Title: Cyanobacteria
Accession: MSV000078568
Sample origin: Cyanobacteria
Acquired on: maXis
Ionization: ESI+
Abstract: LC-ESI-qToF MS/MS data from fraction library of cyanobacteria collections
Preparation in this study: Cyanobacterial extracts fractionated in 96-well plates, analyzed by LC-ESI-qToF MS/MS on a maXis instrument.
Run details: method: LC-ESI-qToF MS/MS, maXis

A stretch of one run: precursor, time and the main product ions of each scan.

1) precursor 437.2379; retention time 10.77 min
x = np.array([437.2336, 184.8904, 434.2874, 320.8638, 435.2838, 201.0283, 315.1664, 233.9913, 380.4192, 252.8724])
ab = np.array([100, 16, 11, 9, 7, 6, 6, 6, 6, 6])

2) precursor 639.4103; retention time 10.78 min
x = np.array([639.4067, 569.3152, 226.9507, 283.2635, 129.9890, 201.0888, 401.9375, 570.3518, 328.0193, 343.2679])
ab = np.array([100, 24, 14, 14, 10, 10, 10, 9, 9, 9])

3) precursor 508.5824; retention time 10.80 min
x = np.array([508.5833, 441.2976, 442.2994, 226.9577, 438.2376, 256.2878, 265.9558, 156.0774, 283.2926, 79.9342])
ab = np.array([100, 28, 14, 5, 4, 4, 4, 3, 3, 3])

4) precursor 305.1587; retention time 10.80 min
x = np.array([305.1578, 303.1411, 303.1722, 156.9911, 303.0998, 239.1024, 133.8827, 170.9646, 132.9862, 303.2732])
ab = np.array([100, 9, 8, 6, 5, 5, 4, 4, 4, 4])

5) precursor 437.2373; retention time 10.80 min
x = np.array([437.2352, 371.1616, 434.2879, 184.8867, 435.2964, 389.1630, 320.8618, 204.9835, 402.2690, 315.1416])
ab = np.array([100, 10, 7, 7, 6, 6, 6, 6, 6, 5])

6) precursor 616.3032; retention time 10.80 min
x = np.array([616.3021, 613.3474, 614.3375, 133.1033, 173.1257, 451.2113, 335.1796, 441.2909, 611.2800, 169.0989])
ab = np.array([100, 50, 28, 14, 12, 12, 12, 12, 12, 11])

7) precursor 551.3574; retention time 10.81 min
x = np.array([551.3502, 481.2626, 256.2647, 149.1018, 121.0977, 391.2227, 394.1683, 438.8280, 116.0492, 333.2406])
ab = np.array([100, 19, 12, 9, 9, 9, 8, 8, 8, 8])

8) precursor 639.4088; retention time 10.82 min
x = np.array([639.4061, 283.2613, 284.2646, 277.0706, 172.1165, 378.0981, 129.9902, 343.2128, 257.0713, 113.0590])
ab = np.array([100, 19, 14, 12, 12, 10, 9, 9, 9, 8])

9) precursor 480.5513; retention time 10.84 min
x = np.array([480.5505, 441.2953, 442.2978, 477.2326, 226.9539, 477.2773, 279.1450, 478.5302, 135.0851, 329.1668])
ab = np.array([100, 52, 21, 5, 4, 4, 3, 3, 3, 3])

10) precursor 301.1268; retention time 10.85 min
x = np.array([301.1261, 283.1709, 282.8509, 133.0796, 177.0959, 299.1740, 167.0019, 284.1744, 184.8893, 186.8888])
ab = np.array([100, 17, 14, 11, 9, 9, 8, 8, 8, 8])

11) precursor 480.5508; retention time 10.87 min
x = np.array([480.5502, 441.2981, 442.2974, 477.3163, 478.3085, 413.2632, 256.3030, 226.9475, 177.1262, 446.8924])
ab = np.array([100, 52, 13, 5, 3, 3, 3, 3, 3, 2])

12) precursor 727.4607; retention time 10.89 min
x = np.array([727.4609, 685.4350, 725.4710, 320.8684, 686.4383, 226.9536, 592.8044, 617.8920, 441.2976, 190.1429])
ab = np.array([100, 36, 19, 16, 14, 12, 11, 11, 10, 8])
